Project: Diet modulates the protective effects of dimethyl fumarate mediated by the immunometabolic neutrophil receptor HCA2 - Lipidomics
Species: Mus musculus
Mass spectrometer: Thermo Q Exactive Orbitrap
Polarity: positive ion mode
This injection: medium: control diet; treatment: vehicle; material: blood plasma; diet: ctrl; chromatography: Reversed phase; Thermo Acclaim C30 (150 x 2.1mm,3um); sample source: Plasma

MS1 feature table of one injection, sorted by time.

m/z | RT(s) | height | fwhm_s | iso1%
1822.4082 | 1130 | 1.7e6 | 12 | 113
884.7319 | 1130 | 1.5e6 | 11 | 62
858.7250 | 1130 | 1.2e6 | 33 | -
875.7103 | 1130 | 8.6e5 | 25 | 89
601.5174 | 1130 | 8.4e5 | 22 | 51
645.4854 | 1130 | 7.2e5 | 12 | 40
878.7199 | 1130 | 6.6e5 | 12 | 44
1846.4061 | 1130 | 4.7e5 | 16 | 131
1897.4293 | 1130 | 3.7e5 | 16 | -
829.7114 | 1130 | 3.6e5 | 14 | -
589.4810 | 1130 | 2.7e5 | 11 | -
851.6715 | 1130 | 2.5e5 | 9 | -
833.6589 | 1130 | 2.5e5 | 17 | -
860.7175 | 1130 | 2.3e5 | 9 | -
738.6588 | 1130 | 2.1e5 | 30 | 69
1355.6349 | 1130 | 1.8e5 | 12 | -
770.8505 | 1130 | 1.5e5 | 82 | -
569.4551 | 1130 | 1.5e5 | 24 | -
1013.6951 | 1132 | 7.7e6 | 11 | 72
963.6807 | 1132 | 6.8e6 | 14 | 78
1922.4384 | 1132 | 4.1e6 | 11 | 141
1872.4233 | 1132 | 3.7e6 | 11 | 144
1034.7892 | 1132 | 3.2e6 | 11 | 58
984.7738 | 1132 | 3.1e6 | 12 | 47
647.5012 | 1132 | 3.0e6 | 11 | 50
790.6894 | 1132 | 1.5e6 | 29 | 45
983.7778 | 1132 | 1.4e6 | 14 | -
1033.7911 | 1132 | 1.2e6 | 11 | -
1042.7816 | 1132 | 1.2e6 | 13 | 70
764.6742 | 1132 | 1.1e6 | 13 | 38
1065.7107 | 1132 | 7.3e5 | 11 | -
954.7511 | 1132 | 7.1e5 | 14 | -
862.7482 | 1132 | 6.6e5 | 12 | 66
980.7672 | 1132 | 6.2e5 | 11 | -
769.6292 | 1132 | 5.7e5 | 13 | 45
1151.6718 | 1132 | 5.2e5 | 12 | 86
1796.3928 | 1132 | 5.1e5 | 19 | 92
633.5765 | 1132 | 5.0e5 | 13 | 47
927.7310 | 1132 | 4.1e5 | 12 | 83
1047.7370 | 1132 | 4.1e5 | 13 | -
1219.6565 | 1132 | 4.1e5 | 12 | 76
828.7057 | 1132 | 3.8e5 | 14 | -
959.7057 | 1132 | 3.0e5 | 16 | 83
1032.6850 | 1132 | 2.8e5 | 24 | -
658.6454 | 1132 | 2.7e5 | 9 | -
1182.8988 | 1132 | 2.7e5 | 14 | 96
444.9287 | 1132 | 2.5e5 | 114 | -
1948.4524 | 1132 | 2.4e5 | 10 | -
1287.6446 | 1132 | 2.4e5 | 13 | 88
1005.6659 | 1132 | 2.2e5 | 11 | 71
1771.3814 | 1132 | 2.1e5 | 18 | -
1040.7166 | 1132 | 1.5e5 | 17 | -
866.7217 | 1134 | 8.4e6 | 35 | 57
1018.7807 | 1134 | 3.2e6 | 29 | 79
1156.8856 | 1134 | 8.3e5 | 23 | 78
918.8071 | 1134 | 4.4e5 | 29 | -
686.5546 | 1134 | 3.3e5 | 13 | -
659.5930 | 1134 | 2.8e5 | 23 | 66
663.5689 | 1134 | 2.6e5 | 10 | -
852.8540 | 1134 | 1.9e5 | 98 | -
871.6768 | 1137 | 4.6e6 | 33 | 62
1023.7383 | 1137 | 1.5e6 | 24 | 59
896.7387 | 1137 | 8.6e5 | 24 | -
888.6550 | 1137 | 3.3e5 | 29 | -
1746.3754 | 1137 | 2.8e5 | 19 | 113
661.6669 | 1137 | 2.1e5 | 20 | -
816.7055 | 1139 | 4.6e6 | 29 | 55
821.6611 | 1139 | 2.7e6 | 13 | 55
934.7556 | 1139 | 6.8e5 | 23 | 54
886.6979 | 1139 | 4.7e5 | 7 | -
700.6563 | 1139 | 3.9e5 | 10 | -
711.5675 | 1139 | 3.8e5 | 9 | -
519.4395 | 1139 | 3.1e5 | 13 | -
870.7225 | 1139 | 2.9e5 | 15 | -
865.7661 | 1139 | 2.8e5 | 15 | -
512.9161 | 1139 | 1.9e5 | 103 | -
819.7168 | 1139 | 1.8e5 | 10 | -
383.3294 | 1139 | 1.6e5 | 18 | -
795.6450 | 1142 | 7.0e5 | 24 | 58
937.7673 | 1142 | 5.9e5 | 19 | -
941.7204 | 1142 | 5.6e5 | 10 | -
1218.3834 | 1144 | 1.1e6 | 9 | -
935.7084 | 1144 | 1.1e6 | 13 | 72
1216.3838 | 1144 | 8.9e5 | 9 | -
909.6919 | 1144 | 8.0e5 | 24 | 67
1350.3708 | 1144 | 7.5e5 | 11 | 112
859.6772 | 1144 | 5.3e5 | 19 | 52
1043.8248 | 1144 | 4.4e5 | 11 | -
689.5823 | 1144 | 3.3e5 | 17 | -
1040.8026 | 1144 | 2.4e5 | 14 | -
792.6956 | 1144 | 2.3e5 | 21 | -
752.6740 | 1144 | 2.1e5 | 16 | -
621.4862 | 1146 | 2.1e6 | 22 | 45
904.7371 | 1146 | 2.0e6 | 14 | 59
1848.4252 | 1146 | 1.5e6 | 14 | 135
854.7222 | 1146 | 1.2e6 | 22 | 59
859.7280 | 1146 | 7.6e5 | 33 | -
968.9016 | 1146 | 6.5e5 | 14 | -
1106.8716 | 1146 | 5.7e5 | 13 | 59
1898.4408 | 1146 | 5.5e5 | 16 | 132
1772.3957 | 1146 | 5.1e5 | 22 | 143
955.7561 | 1146 | 5.0e5 | 14 | -
908.7346 | 1146 | 4.0e5 | 22 | -
985.7220 | 1146 | 2.9e5 | 9 | -
883.7757 | 1146 | 2.4e5 | 12 | -
430.9132 | 1146 | 2.3e5 | 139 | -
1874.4411 | 1148 | 7.1e6 | 14 | 136
1924.4567 | 1148 | 5.0e6 | 9 | 151
1010.7897 | 1148 | 4.9e6 | 14 | 67
930.7522 | 1148 | 2.7e6 | 14 | 65
1009.7931 | 1148 | 2.6e6 | 9 | -
1132.8851 | 1148 | 2.4e6 | 19 | 86
1041.7111 | 1148 | 1.7e6 | 14 | 69
1869.4865 | 1148 | 1.5e6 | 11 | 110
735.5671 | 1148 | 1.4e6 | 17 | 72
1919.5007 | 1148 | 1.3e6 | 9 | 122
1177.6842 | 1148 | 1.1e6 | 11 | 51
731.6147 | 1148 | 1.0e6 | 17 | 25
671.5018 | 1148 | 9.7e5 | 9 | 56
980.7654 | 1148 | 8.0e5 | 12 | 93
1158.8993 | 1148 | 7.6e5 | 38 | 82
865.6873 | 1148 | 7.0e5 | 12 | -
1245.6728 | 1148 | 6.5e5 | 9 | 83
832.7139 | 1148 | 4.4e5 | 24 | -
813.6833 | 1148 | 3.5e5 | 40 | -
1314.6615 | 1148 | 3.4e5 | 9 | -
861.7365 | 1148 | 3.2e5 | 11 | -
1033.6838 | 1148 | 1.5e5 | 19 | -
1044.7946 | 1151 | 1.8e6 | 14 | 78
1049.7538 | 1151 | 7.2e5 | 14 | 63
1950.4725 | 1151 | 7.1e5 | 9 | 140
826.6980 | 1151 | 4.3e5 | 14 | -
799.6793 | 1151 | 3.2e5 | 17 | -
546.4583 | 1151 | 2.9e5 | 14 | -
847.6769 | 1154 | 9.3e6 | 17 | 62
1824.4248 | 1154 | 5.4e6 | 12 | 127
571.4706 | 1154 | 3.1e6 | 13 | 41
1798.4099 | 1154 | 2.4e6 | 17 | 127
1748.3936 | 1154 | 2.1e6 | 13 | 118
889.6663 | 1154 | 2.1e6 | 11 | 78
910.7588 | 1154 | 1.3e6 | 11 | -
1723.3812 | 1154 | 6.7e5 | 10 | -
863.6496 | 1154 | 5.2e5 | 14 | -
1843.4679 | 1154 | 3.6e5 | 11 | 81
1058.7001 | 1154 | 3.3e5 | 11 | -
628.3727 | 1154 | 2.7e5 | 17 | -
939.6816 | 1156 | 6.8e6 | 19 | 59
1774.4078 | 1156 | 4.8e6 | 11 | 120
912.7634 | 1156 | 3.4e6 | 13 | 52
922.7636 | 1156 | 2.9e6 | 14 | -
960.7750 | 1156 | 2.6e6 | 19 | 60
852.7143 | 1156 | 1.9e6 | 25 | 27
1724.3941 | 1156 | 1.7e6 | 11 | 106
730.6116 | 1156 | 1.3e6 | 19 | -
919.6603 | 1156 | 1.2e6 | 14 | -
1819.4689 | 1156 | 1.0e6 | 16 | 154
919.8521 | 1156 | 9.0e5 | 14 | -
1769.4528 | 1156 | 8.7e5 | 16 | 118
1127.6700 | 1156 | 7.8e5 | 17 | -
891.7054 | 1156 | 7.4e5 | 22 | -
545.4552 | 1156 | 4.6e5 | 22 | -
1800.4247 | 1159 | 9.4e6 | 19 | 113
1750.4090 | 1159 | 5.0e6 | 13 | 106
886.7477 | 1159 | 1.7e6 | 22 | 55
1745.4554 | 1159 | 1.0e6 | 22 | 119
778.6898 | 1159 | 5.8e5 | 25 | -
940.7902 | 1159 | 4.4e5 | 33 | -
915.6823 | 1161 | 7.0e6 | 17 | 64
1025.7538 | 1161 | 4.5e6 | 13 | -
1771.4702 | 1161 | 3.7e6 | 11 | 117
1850.4389 | 1161 | 3.5e6 | 22 | 147
890.7800 | 1161 | 3.3e6 | 16 | 62
936.7743 | 1161 | 3.3e6 | 19 | 71
1779.4356 | 1161 | 3.2e6 | 11 | -
916.7939 | 1161 | 2.6e6 | 28 | 45
1795.4697 | 1161 | 2.2e6 | 11 | 118
1027.7617 | 1161 | 1.5e6 | 11 | -
1845.4913 | 1161 | 1.4e6 | 19 | 125
885.6928 | 1161 | 8.3e5 | 25 | -
864.7640 | 1161 | 7.3e5 | 13 | -
1104.6737 | 1161 | 6.4e5 | 17 | -
1035.6884 | 1161 | 5.2e5 | 16 | -
941.7979 | 1161 | 4.8e5 | 26 | 70
647.5019 | 1164 | 8.6e6 | 13 | 53
986.7903 | 1164 | 6.9e6 | 14 | 45
1821.4872 | 1164 | 6.4e6 | 13 | 134
880.7378 | 1164 | 4.4e6 | 16 | 66
1871.5013 | 1164 | 4.1e6 | 16 | 125
956.7665 | 1164 | 3.4e6 | 13 | 71
985.7938 | 1164 | 3.4e6 | 16 | -
1153.6832 | 1164 | 1.9e6 | 14 | -
953.7342 | 1164 | 1.4e6 | 14 | -
1221.6721 | 1164 | 8.2e5 | 14 | -
1171.6571 | 1164 | 8.1e5 | 11 | -
1290.4049 | 1164 | 7.0e5 | 11 | -
961.7232 | 1164 | 6.4e5 | 16 | 44
1008.6857 | 1164 | 6.3e5 | 19 | -
1034.7012 | 1164 | 6.3e5 | 11 | -
310.3089 | 1164 | 4.0e5 | 19 | -
925.7812 | 1164 | 3.4e5 | 26 | -
1017.7134 | 1167 | 3.5e6 | 17 | 57
982.7821 | 1167 | 1.2e6 | 25 | 78
1289.6625 | 1167 | 7.9e5 | 11 | 68
804.7064 | 1167 | 6.2e5 | 24 | 65
578.5204 | 1167 | 4.3e5 | 22 | -
1788.4235 | 1167 | 4.3e5 | 17 | -
1927.4756 | 1169 | 3.1e6 | 14 | 81
830.7222 | 1169 | 1.7e6 | 25 | 78
595.4706 | 1169 | 1.6e6 | 17 | 40
645.4866 | 1169 | 1.4e6 | 11 | 36
860.7310 | 1169 | 1.3e6 | 14 | -
1922.5208 | 1169 | 1.1e6 | 11 | 78
872.7502 | 1169 | 9.1e5 | 31 | -
1035.8122 | 1169 | 6.3e5 | 11 | -
835.6780 | 1169 | 6.1e5 | 22 | -
1852.4515 | 1172 | 4.1e6 | 25 | 104
369.3504 | 1172 | 3.3e6 | 14 | 30
1015.7127 | 1172 | 3.1e6 | 14 | 76
657.5202 | 1172 | 2.4e6 | 8 | -
1901.4580 | 1172 | 1.4e6 | 31 | 152
1847.4987 | 1172 | 1.2e6 | 33 | -
1073.8968 | 1172 | 6.9e5 | 14 | -
1897.5176 | 1172 | 6.7e5 | 19 | 92
1953.4940 | 1172 | 6.4e5 | 14 | 86
887.7102 | 1175 | 3.8e6 | 14 | 56
740.6741 | 1175 | 5.2e5 | 11 | -
911.7098 | 1178 | 4.1e6 | 11 | 54
937.7237 | 1178 | 3.7e6 | 13 | 62
861.6932 | 1178 | 3.3e6 | 14 | 59
1700.3944 | 1178 | 1.6e6 | 11 | 94
711.5679 | 1178 | 1.3e6 | 11 | 47
766.6905 | 1178 | 1.3e6 | 16 | 43
706.6121 | 1178 | 1.1e6 | 11 | -
1764.4264 | 1178 | 8.4e5 | 14 | -
561.4862 | 1178 | 8.0e5 | 11 | -
1814.4467 | 1178 | 7.8e5 | 11 | -
1790.4394 | 1178 | 7.3e5 | 11 | -
1816.4480 | 1178 | 6.3e5 | 16 | -
1739.4148 | 1178 | 6.2e5 | 19 | -
1047.8187 | 1178 | 5.1e5 | 14 | -
1675.3843 | 1178 | 4.8e5 | 13 | -
941.6979 | 1180 | 8.8e6 | 16 | 63
792.7062 | 1180 | 7.1e6 | 16 | 55
1726.4079 | 1180 | 4.1e6 | 13 | 115
797.6618 | 1180 | 2.6e6 | 13 | 47
1905.4928 | 1180 | 2.3e6 | 16 | -
521.4555 | 1180 | 1.7e6 | 13 | 55
1129.6849 | 1180 | 1.3e6 | 16 | 70
1197.6727 | 1180 | 8.1e5 | 11 | -
1802.4390 | 1183 | 7.0e6 | 22 | 130
1879.4770 | 1183 | 5.6e6 | 16 | -
1874.5222 | 1183 | 3.2e6 | 13 | -
1676.3986 | 1183 | 2.9e6 | 13 | 131
865.6651 | 1183 | 2.3e6 | 11 | 45
1721.4584 | 1183 | 2.1e6 | 16 | 95
1012.8093 | 1183 | 1.9e6 | 11 | -
1929.4960 | 1183 | 1.3e6 | 8 | -
1899.5268 | 1183 | 9.7e5 | 22 | -
1043.7271 | 1183 | 8.3e5 | 19 | -
965.7986 | 1183 | 7.6e5 | 16 | -
1702.4127 | 1186 | 7.9e6 | 11 | 130
891.6829 | 1186 | 5.4e6 | 11 | 68
827.7128 | 1186 | 5.4e6 | 16 | 57
1747.4724 | 1186 | 4.7e6 | 13 | 142
1697.4581 | 1186 | 4.6e6 | 14 | 92
621.4875 | 1186 | 3.8e6 | 16 | 42
991.7138 | 1186 | 3.3e6 | 16 | 69
1797.4913 | 1186 | 3.1e6 | 19 | 121
1848.5065 | 1186 | 2.2e6 | 16 | -
918.8088 | 1186 | 1.5e6 | 13 | -
1672.4468 | 1186 | 1.1e6 | 13 | -
1723.4724 | 1189 | 8.8e6 | 18 | 103
912.7759 | 1189 | 3.8e6 | 11 | 34
958.7854 | 1189 | 3.3e6 | 24 | 62
571.4711 | 1191 | 6.3e6 | 13 | 38
1027.7733 | 1191 | 1.8e6 | 18 | 98
545.4552 | 1191 | 1.3e6 | 16 | -
897.6992 | 1194 | 9.5e6 | 10 | -
897.8655 | 1194 | 8.7e6 | 13 | -
937.7948 | 1194 | 7.5e6 | 13 | -
969.7131 | 1194 | 7.3e6 | 10 | -
1105.6838 | 1194 | 2.8e6 | 13 | 84
550.4902 | 1194 | 2.8e6 | 21 | -
871.8286 | 1197 | 1.8e6 | 23 | -
835.7123 | 1197 | 8.6e5 | 23 | -
1823.5042 | 1199 | 9.1e6 | 12 | 126
649.5185 | 1199 | 7.9e6 | 18 | 52
1875.5379 | 1199 | 6.2e6 | 12 | 113
1880.4859 | 1199 | 6.0e6 | 18 | 155
962.7928 | 1199 | 4.7e6 | 15 | 60
988.8073 | 1199 | 4.3e6 | 12 | 48
993.7100 | 1199 | 3.8e6 | 12 | 66
871.8457 | 1199 | 3.4e6 | 23 | -
1019.7291 | 1199 | 2.9e6 | 10 | -
871.6868 | 1199 | 2.6e6 | 23 | -
780.7080 | 1199 | 1.3e6 | 23 | -
941.6983 | 1202 | 6.8e6 | 15 | -
967.7144 | 1202 | 5.3e6 | 12 | 61
806.7229 | 1202 | 2.9e6 | 21 | 64
984.7985 | 1202 | 1.5e6 | 26 | -
1762.4908 | 1202 | 1.4e6 | 12 | -
1906.4972 | 1202 | 1.4e6 | 37 | 91
561.4867 | 1204 | 5.0e6 | 15 | 35
1766.4424 | 1204 | 2.1e6 | 12 | 102
1792.4532 | 1204 | 1.9e6 | 18 | 169
1718.4371 | 1204 | 1.7e6 | 13 | -
838.6974 | 1204 | 1.0e6 | 10 | -
1742.4427 | 1206 | 3.1e6 | 10 | 114
587.5026 | 1206 | 2.6e6 | 16 | -
1795.4781 | 1206 | 2.3e6 | 11 | -
841.7270 | 1206 | 2.1e6 | 10 | -
1858.4957 | 1209 | 5.9e6 | 18 | 93
1003.7717 | 1209 | 5.7e6 | 16 | 83
1075.9137 | 1209 | 3.7e6 | 18 | 88
1878.5500 | 1209 | 3.5e6 | 11 | 60
1883.5052 | 1209 | 3.4e6 | 18 | 69
913.7257 | 1209 | 2.8e6 | 11 | 67
1764.5077 | 1209 | 2.7e6 | 11 | -
1738.4905 | 1209 | 2.0e6 | 10 | -
943.7098 | 1212 | 6.2e6 | 21 | 80
964.8061 | 1212 | 5.4e6 | 14 | 62
1853.5465 | 1212 | 4.5e6 | 36 | 124
995.7286 | 1212 | 4.0e6 | 8 | -
939.7413 | 1212 | 2.3e6 | 18 | -
1049.8982 | 1212 | 2.3e6 | 21 | -
1131.7026 | 1212 | 2.1e6 | 8 | -
794.7233 | 1215 | 8.7e6 | 14 | 60
960.8000 | 1215 | 7.3e6 | 16 | 77
768.7092 | 1215 | 1.9e6 | 11 | -
980.7731 | 1217 | 6.1e6 | 11 | -
523.4714 | 1217 | 5.3e6 | 18 | -
1050.8479 | 1217 | 2.1e6 | 14 | -
837.7339 | 1220 | 4.5e6 | 15 | -
919.7119 | 1220 | 3.2e6 | 26 | -
940.8086 | 1223 | 8.7e6 | 21 | 39
874.8650 | 1223 | 5.1e6 | 10 | -
939.8136 | 1225 | 7.2e6 | 15 | -
893.7010 | 1225 | 4.5e6 | 21 | 79
872.9096 | 1225 | 4.5e6 | 15 | -
945.7150 | 1227 | 3.4e6 | 24 | -
838.7379 | 1227 | 2.2e6 | 18 | -
979.7716 | 1230 | 6.6e6 | 15 | -
1855.5650 | 1230 | 5.8e6 | 18 | 107
1860.5152 | 1230 | 4.9e6 | 18 | 114
561.4872 | 1233 | 8.6e6 | 11 | -
587.5029 | 1233 | 7.5e6 | 11 | 50
563.5032 | 1233 | 7.2e6 | 11 | 49
839.7094 | 1233 | 6.2e6 | 11 | -
808.7390 | 1233 | 5.8e6 | 16 | 45
1793.5480 | 1233 | 3.5e6 | 11 | 125
971.7282 | 1233 | 3.3e6 | 21 | -
965.8251 | 1233 | 2.7e6 | 13 | -
651.5341 | 1235 | 8.1e6 | 13 | 53
1077.9299 | 1235 | 7.5e6 | 13 | 86
1767.5336 | 1235 | 6.3e6 | 21 | 110
1863.5385 | 1235 | 6.1e6 | 11 | -
589.5190 | 1235 | 5.7e6 | 13 | -
1026.8470 | 1235 | 4.3e6 | 16 | 88
966.8233 | 1235 | 3.5e6 | 13 | -
925.6767 | 1235 | 2.9e6 | 11 | -
869.7582 | 1235 | 2.6e6 | 11 | -
1749.4882 | 1235 | 2.0e6 | 11 | -
962.8155 | 1238 | 7.0e6 | 21 | 77
981.7874 | 1238 | 6.5e6 | 24 | -
1051.9139 | 1238 | 5.9e6 | 23 | 67
796.7376 | 1241 | 9.1e6 | 13 | 50
1003.8487 | 1244 | 6.6e6 | 21 | -
575.4557 | 1244 | 2.8e6 | 13 | -
917.8109 | 1246 | 5.2e6 | 10 | -
629.5492 | 1248 | 7.5e6 | 13 | 56
942.8270 | 1248 | 4.7e6 | 16 | -
1714.4839 | 1248 | 2.6e6 | 18 | -
947.7257 | 1251 | 4.6e6 | 15 | -
895.7170 | 1251 | 4.2e6 | 21 | 84
973.7403 | 1251 | 3.4e6 | 26 | -
1002.8458 | 1253 | 7.9e6 | 34 | -
1720.5357 | 1253 | 6.9e6 | 18 | -
1745.5532 | 1253 | 5.1e6 | 19 | -
1836.6022 | 1253 | 5.1e6 | 16 | 53
1840.5475 | 1253 | 4.6e6 | 24 | -
1752.5163 | 1253 | 4.4e6 | 11 | -
1552.3197 | 1253 | 3.6e6 | 16 | -
921.7296 | 1253 | 3.3e6 | 18 | -
964.8334 | 1253 | 3.3e6 | 18 | 85
1771.5678 | 1253 | 3.3e6 | 11 | -
591.5342 | 1256 | 7.1e6 | 11 | -
940.8301 | 1259 | 8.8e6 | 19 | 78
1004.8626 | 1259 | 7.5e6 | 14 | 70
920.7755 | 1259 | 6.0e6 | 16 | -
1065.9346 | 1259 | 4.1e6 | 13 | -
702.6176 | 1259 | 3.9e6 | 8 | -
1604.3544 | 1262 | 9.2e6 | 11 | 106
858.7916 | 1262 | 1.6e6 | 13 | -
847.7578 | 1262 | 1.2e6 | 13 | -
1744.5382 | 1264 | 9.0e6 | 13 | -
1813.6123 | 1264 | 8.2e6 | 11 | -
911.8033 | 1264 | 3.1e6 | 24 | -
829.7264 | 1267 | 8.4e6 | 16 | -
631.5654 | 1267 | 7.0e6 | 11 | -
949.7454 | 1267 | 4.0e6 | 11 | -
